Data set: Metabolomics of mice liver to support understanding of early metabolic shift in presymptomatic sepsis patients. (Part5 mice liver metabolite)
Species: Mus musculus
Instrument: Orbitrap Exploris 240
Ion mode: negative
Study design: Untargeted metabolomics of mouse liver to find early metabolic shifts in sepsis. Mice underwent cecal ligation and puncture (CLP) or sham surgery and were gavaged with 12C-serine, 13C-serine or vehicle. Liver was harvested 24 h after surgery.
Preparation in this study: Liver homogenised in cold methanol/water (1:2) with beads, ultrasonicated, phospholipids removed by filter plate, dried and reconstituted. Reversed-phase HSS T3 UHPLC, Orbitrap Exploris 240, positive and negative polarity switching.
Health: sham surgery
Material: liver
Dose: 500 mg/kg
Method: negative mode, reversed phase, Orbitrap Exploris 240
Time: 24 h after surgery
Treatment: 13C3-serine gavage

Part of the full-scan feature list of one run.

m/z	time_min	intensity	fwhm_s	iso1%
183.848	1.92	1.0e5	8	-
339.838	1.92	8.5e4	12	-
295.963	1.92	7.7e4	2	-
185.845	1.92	6.7e4	13	-
701.192	1.92	6.5e4	3	-
238.858	1.92	6.4e4	10	-
189.858	1.92	6.4e4	8	-
128.035	1.93	1.5e5	3	-
299.919	1.93	5.2e4	12	-
171.077	1.94	3.7e4	6	-
315.941	1.96	1.7e5	4	12
281.046	1.96	1.6e5	3	15
325.970	1.96	1.1e5	3	-
405.982	1.96	1.1e5	3	14
320.947	1.96	8.9e4	3	-
357.906	1.96	7.8e4	4	19
335.999	1.96	7.6e4	3	-
341.004	1.96	6.3e4	3	-
483.925	1.96	5.1e4	3	-
437.919	1.96	5.1e4	3	-
438.927	1.96	5.0e4	3	-
229.048	1.96	4.6e4	2	-
376.136	1.96	4.5e4	3	-
340.943	1.97	2.7e5	4	18
102.949	1.97	2.6e5	6	-
157.872	1.97	2.6e5	5	-
321.931	1.97	2.3e5	4	15
136.863	1.97	1.7e5	12	-
395.953	1.97	1.7e5	4	18
350.972	1.97	1.1e5	3	19
331.199	1.97	8.3e4	3	-
239.077	1.97	6.7e4	3	-
330.976	1.97	6.6e4	3	-
322.944	1.97	6.5e4	3	-
159.869	1.97	5.5e4	5	-
178.880	1.97	4.5e4	5	-
377.948	1.97	4.2e4	3	-
331.969	1.97	4.2e4	3	-
256.955	1.99	9.5e4	13	-
267.848	1.99	4.0e4	13	-
219.845	2.00	2.4e5	12	-
221.842	2.00	1.5e5	13	-
257.819	2.00	1.1e5	12	-
255.822	2.00	1.0e5	12	-
275.880	2.00	4.2e4	14	-
195.811	2.01	9.9e4	12	-
265.851	2.01	5.9e4	13	-
177.845	2.01	3.7e4	5	-
163.847	2.03	2.4e5	5	-
102.949	2.03	2.2e5	4	-
187.873	2.03	1.9e5	5	-
219.863	2.03	1.7e5	5	-
123.902	2.03	1.5e5	5	-
197.808	2.03	1.5e5	13	-
189.870	2.03	1.4e5	5	-
293.885	2.03	8.3e4	5	-
228.846	2.03	7.9e4	5	-
165.844	2.03	7.6e4	5	-
283.856	2.03	7.1e4	4	-
91.912	2.03	6.7e4	5	-
230.843	2.03	4.9e4	5	-
285.853	2.03	4.4e4	5	-
240.872	2.03	4.3e4	5	-
141.912	2.03	4.3e4	5	-
463.794	2.03	3.8e4	5	34
211.918	2.03	3.7e4	5	-
161.850	2.04	2.5e5	5	-
199.899	2.04	1.5e5	5	-
129.867	2.04	1.4e5	5	-
144.923	2.04	1.3e5	5	-
238.875	2.04	1.2e5	5	-
173.926	2.04	1.2e5	4	-
153.912	2.04	1.1e5	5	-
213.873	2.04	9.8e4	5	-
123.878	2.04	9.5e4	5	-
143.884	2.04	9.4e4	5	-
223.902	2.04	9.3e4	5	-
85.946	2.04	8.6e4	4	-
133.907	2.04	8.5e4	5	-
148.879	2.04	8.3e4	5	-
265.890	2.04	8.3e4	5	-
248.904	2.04	6.7e4	5	-
275.919	2.04	6.6e4	5	-
145.881	2.04	6.1e4	5	-
303.913	2.04	5.8e4	5	-
252.916	2.04	5.4e4	5	-
169.907	2.04	5.4e4	5	-
210.879	2.04	5.3e4	4	-
352.853	2.04	5.1e4	5	-
220.909	2.04	5.0e4	5	-
221.947	2.04	5.0e4	7	-
656.715	2.04	4.8e4	5	32
155.910	2.04	4.5e4	5	-
157.863	2.04	4.5e4	5	-
158.908	2.04	3.9e4	5	-
309.856	2.04	3.8e4	5	-
103.920	2.04	3.8e4	6	-
187.072	2.05	6.7e4	4	-
101.934	2.05	4.8e4	3	-
99.926	2.05	4.4e4	8	-
115.921	2.05	4.1e4	4	-
369.849	2.07	4.2e4	2	-
179.928	2.08	6.7e4	7	-
256.911	2.08	5.6e4	6	-
259.910	2.08	5.4e4	7	-
178.920	2.09	2.6e5	4	5
186.046	2.09	2.6e5	3	9
187.978	2.09	1.8e5	4	12
346.880	2.09	1.8e5	4	15
232.976	2.09	1.4e5	3	-
188.949	2.09	1.3e5	4	-
229.952	2.09	1.3e5	4	8
227.937	2.09	1.3e5	4	-
92.034	2.09	1.3e5	4	-
268.978	2.09	1.1e5	4	-
229.972	2.09	1.1e5	4	-
332.900	2.09	1.1e5	4	-
420.916	2.09	1.0e5	4	35
144.959	2.09	9.6e4	4	-
203.014	2.09	9.5e4	3	-
377.898	2.09	7.6e4	4	23
234.977	2.09	7.2e4	4	-
115.021	2.09	6.4e4	4	-
185.963	2.09	6.2e4	4	-
188.921	2.09	6.0e4	3	-
87.009	2.09	5.1e4	9	-
410.887	2.09	5.1e4	4	-
367.869	2.09	4.8e4	4	25
214.897	2.09	4.5e4	4	-
227.973	2.09	4.3e4	3	-
143.952	2.09	4.1e4	6	-
196.957	2.09	4.0e4	5	-
173.962	2.10	1.5e5	4	-
392.886	2.10	6.5e4	4	21
183.947	2.10	6.5e4	4	-
155.952	2.10	5.7e4	4	-
535.830	2.10	5.0e4	4	28
267.944	2.10	4.9e4	4	-
189.957	2.10	4.8e4	7	-
213.889	2.12	2.5e5	7	-
215.886	2.12	1.7e5	7	-
233.947	2.12	1.2e5	7	-
334.880	2.12	7.1e4	7	22
260.909	2.12	5.8e4	6	-
157.968	2.12	4.5e4	5	-
264.912	2.12	3.8e4	6	-
223.918	2.13	1.7e5	7	-
482.103	2.13	1.2e5	4	30
169.899	2.13	6.9e4	7	-
225.915	2.13	4.8e4	7	-
422.896	2.13	4.6e4	4	-
484.110	2.13	3.8e4	4	-
262.087	2.13	3.7e4	3	-
102.949	2.14	2.2e5	6	4
379.877	2.14	7.2e4	5	13
369.848	2.14	5.8e4	5	-
339.838	2.14	5.2e4	9	-
244.130	2.15	1.7e5	4	9
187.861	2.17	6.0e4	6	-
221.842	2.19	1.3e5	113	-
344.866	2.19	4.6e4	25	-
217.119	2.20	2.8e5	4	9
341.984	2.20	6.2e4	4	-
352.013	2.20	5.2e4	4	-
265.851	2.20	5.1e4	75	-
362.042	2.20	4.1e4	4	-
343.981	2.20	3.9e4	4	-
171.947	2.21	2.1e5	3	-
144.923	2.21	2.0e5	8	-
173.926	2.21	1.6e5	8	-
201.957	2.21	1.5e5	6	-
119.908	2.21	1.3e5	4	-
85.947	2.21	1.1e5	5	-
101.934	2.21	9.5e4	3	-
115.921	2.21	8.7e4	4	-
99.926	2.21	7.2e4	5	-
134.895	2.21	6.2e4	5	-
102.949	2.25	2.8e5	7	-
145.941	2.25	4.4e4	58	-
102.934	2.26	7.8e4	9	-
134.988	2.31	9.6e4	124	-
146.931	2.31	4.1e4	12	-
148.044	2.32	2.4e5	4	-
282.937	2.32	2.2e5	4	-
451.905	2.32	1.6e5	4	-
360.953	2.32	1.5e5	4	-
248.976	2.32	1.2e5	4	-
308.886	2.32	7.1e4	4	-
350.925	2.32	6.9e4	3	-
310.882	2.32	6.8e4	3	-
238.948	2.32	6.1e4	3	-
168.836	2.32	5.2e4	9	-
172.830	2.32	4.8e4	6	-
213.918	2.32	4.6e4	7	-
290.971	2.32	4.2e4	3	-
439.904	2.32	4.1e4	3	-
305.944	2.32	4.0e4	4	-
102.949	2.34	2.8e5	10	-
160.842	2.34	2.5e5	4	-
162.839	2.34	2.4e5	4	-
157.872	2.34	2.2e5	4	-
293.975	2.34	1.7e5	4	-
272.909	2.34	1.5e5	4	-
136.863	2.34	1.4e5	5	-
126.881	2.34	1.1e5	4	-
274.906	2.34	9.2e4	4	-
614.839	2.34	9.1e4	4	37
128.878	2.34	8.0e4	4	-
283.946	2.34	7.9e4	4	-
164.836	2.34	7.8e4	4	-
256.955	2.34	7.0e4	16	-
406.959	2.34	6.9e4	4	-
301.982	2.34	6.5e4	4	-
284.934	2.34	6.1e4	4	-
187.861	2.34	6.1e4	4	-
159.869	2.34	5.8e4	4	-
338.972	2.34	5.8e4	3	-
339.838	2.34	5.7e4	4	-
183.848	2.34	5.1e4	4	-
410.902	2.34	4.4e4	4	-
189.858	2.34	4.3e4	4	-
123.902	2.36	1.6e5	22	-
129.867	2.37	1.4e5	16	-
197.808	2.37	1.2e5	41	-
130.936	2.37	5.3e4	6	-
179.842	2.37	3.9e4	17	-
144.923	2.39	2.5e5	4	-
173.926	2.39	2.0e5	5	-
119.908	2.39	1.5e5	4	-
85.947	2.39	1.3e5	5	-
101.934	2.39	1.1e5	5	-
171.947	2.39	8.5e4	4	-
134.895	2.39	7.5e4	5	-
115.921	2.39	7.3e4	5	-
163.897	2.39	6.8e4	5	-
99.926	2.39	6.6e4	5	-
201.957	2.39	6.5e4	3	-
98.939	2.39	4.4e4	3	-
121.905	2.39	4.3e4	5	-
147.947	2.39	3.7e4	5	-
203.844	2.39	3.7e4	17	-
295.903	2.40	5.9e4	5	-
285.874	2.40	5.1e4	3	-
305.932	2.40	5.0e4	5	-
115.004	2.40	4.4e4	5	-
235.076	2.40	3.9e4	5	-
134.865	2.45	2.3e5	7	-
155.874	2.45	1.7e5	7	-
136.863	2.45	8.4e4	7	-
183.848	2.45	3.7e4	7	-
306.077	2.47	2.3e5	4	16
219.845	2.47	1.9e5	112	-
258.182	2.47	9.1e4	4	-
275.880	2.47	3.8e4	121	-
111.020	2.49	2.8e5	5	-
228.846	2.51	9.2e4	17	-
187.874	2.52	2.2e5	17	-
189.871	2.52	1.6e5	17	-
123.878	2.52	1.2e5	17	-
143.884	2.52	9.5e4	17	-
165.844	2.52	8.1e4	17	-
191.867	2.52	4.2e4	8	-
177.845	2.52	3.9e4	9	-
219.863	2.54	2.2e5	17	-
129.867	2.54	1.7e5	70	-
119.907	2.54	9.3e4	6	-
309.856	2.54	4.3e4	17	-
101.934	2.54	4.0e4	5	-
116.928	2.55	2.7e5	12	-
163.847	2.55	2.6e5	16	-
161.850	2.55	2.4e5	17	-
209.834	2.55	2.0e5	17	-
85.947	2.55	9.8e4	5	-
230.843	2.55	5.6e4	16	-
130.936	2.55	4.4e4	6	-
159.860	2.55	4.1e4	9	-
195.811	2.56	9.8e4	40	-
210.879	2.56	6.9e4	15	-
145.881	2.56	6.5e4	100	-
157.863	2.56	5.9e4	9	-
122.894	2.56	5.6e4	28	-
115.921	2.56	4.8e4	5	-
102.934	2.58	7.2e4	10	-
134.865	2.61	2.9e5	6	-
155.874	2.61	2.2e5	6	-
217.931	2.61	2.1e5	4	-
227.960	2.61	1.7e5	4	-
262.015	2.61	1.7e5	4	7
290.010	2.61	1.1e5	4	-
373.890	2.61	9.1e4	4	-
385.891	2.61	8.5e4	4	-
348.888	2.61	8.2e4	4	-
322.940	2.61	7.4e4	4	-
253.908	2.61	6.8e4	6	-
350.885	2.61	5.9e4	4	-
219.928	2.61	5.6e4	4	-
255.905	2.61	5.4e4	4	-
548.824	2.61	4.9e4	4	23
225.934	2.61	4.9e4	4	-
227.931	2.61	4.4e4	3	-
270.911	2.61	4.2e4	4	-
410.922	2.61	4.2e4	3	-
187.861	2.61	3.8e4	15	-
292.871	2.62	2.0e5	4	10
381.943	2.62	1.5e5	4	14
256.894	2.62	1.4e5	4	-
244.963	2.62	1.4e5	4	7
208.910	2.62	1.3e5	4	-
210.958	2.62	1.3e5	4	-
234.934	2.62	1.2e5	6	-
275.906	2.62	1.1e5	4	-
312.911	2.62	9.7e4	4	-
250.905	2.62	9.7e4	4	-
210.907	2.62	9.1e4	4	-
256.963	2.62	9.0e4	5	-
244.004	2.62	8.7e4	4	-
311.883	2.62	8.2e4	4	-
260.934	2.62	7.8e4	5	-
330.917	2.62	6.3e4	5	-
439.032	2.62	5.1e4	3	-
313.880	2.62	4.7e4	4	-
270.962	2.62	4.5e4	4	-
340.945	2.62	4.5e4	6	-
286.881	2.62	4.3e4	4	-
277.903	2.62	4.0e4	4	-
302.900	2.62	3.8e4	5	-
279.919	2.62	3.7e4	4	-
255.822	2.64	1.0e5	31	-
257.819	2.64	9.6e4	42	-
344.887	2.64	3.7e4	6	-
199.805	2.66	4.9e4	40	-
148.879	2.67	1.1e5	120	-
258.182	2.71	2.2e5	4	13
123.902	2.74	1.7e5	31	-
242.887	2.74	7.9e4	12	-
238.875	2.75	1.5e5	82	-
216.870	2.76	4.7e4	14	-
267.146	2.76	4.5e4	4	-
99.926	2.76	3.9e4	8	-
145.941	2.81	4.5e4	7	-
102.949	2.85	2.8e5	9	-
307.984	2.85	2.6e5	4	13
291.920	2.85	6.9e4	4	-
310.932	2.85	5.1e4	4	-
365.942	2.85	4.5e4	4	-
285.931	2.85	4.1e4	4	-
322.045	2.89	2.0e5	5	11
463.794	2.95	4.9e4	83	-
104.929	2.95	3.8e4	96	-
116.928	2.97	2.5e5	5	-
180.900	3.00	1.8e5	29	-
182.897	3.00	6.2e4	12	-
102.934	3.02	8.3e4	24	-
146.931	3.02	4.7e4	68	-
162.934	3.02	3.8e4	10	-
117.929	3.02	3.8e4	126	-
245.114	3.03	2.8e5	5	12
145.941	3.06	4.4e4	12	-
332.031	3.07	7.2e4	5	-
311.974	3.07	5.8e4	5	-
322.002	3.07	5.0e4	5	-
293.885	3.09	1.2e5	83	-
275.919	3.09	1.1e5	90	-
220.909	3.09	7.8e4	91	-
123.902	3.10	1.7e5	14	-
283.856	3.10	8.5e4	28	-
285.853	3.10	5.1e4	18	-
101.934	3.10	4.1e4	5	-
216.871	3.10	4.0e4	28	-
119.907	3.12	8.0e4	9	-
115.921	3.12	4.3e4	5	-
496.790	3.15	5.8e4	92	-
500.785	3.15	4.6e4	69	-
317.937	3.16	4.3e4	5	-
102.933	3.20	8.1e4	9	-
195.907	3.20	3.9e4	91	-
322.045	3.22	1.6e5	5	11
210.879	3.22	8.0e4	82	-
227.901	3.25	3.8e4	92	-
171.879	3.27	5.2e4	73	-
157.872	3.31	1.3e5	15	-
242.078	3.32	1.4e5	5	10
494.790	3.33	7.5e4	91	-
116.928	3.36	2.4e5	5	-
249.091	3.36	6.4e4	5	-
216.871	3.37	4.4e4	9	-
144.923	3.39	2.4e5	3	6
173.926	3.39	2.0e5	4	-
119.907	3.39	1.5e5	3	-
85.947	3.39	1.4e5	4	-
101.934	3.39	9.5e4	3	-
99.926	3.39	7.8e4	3	-
115.921	3.39	6.7e4	4	-
134.895	3.39	6.6e4	4	-
130.936	3.39	5.3e4	4	-
163.897	3.39	5.2e4	3	-
147.947	3.39	3.8e4	5	-
102.934	3.44	7.5e4	8	-
240.872	3.46	5.5e4	82	-
309.856	3.47	4.5e4	85	-
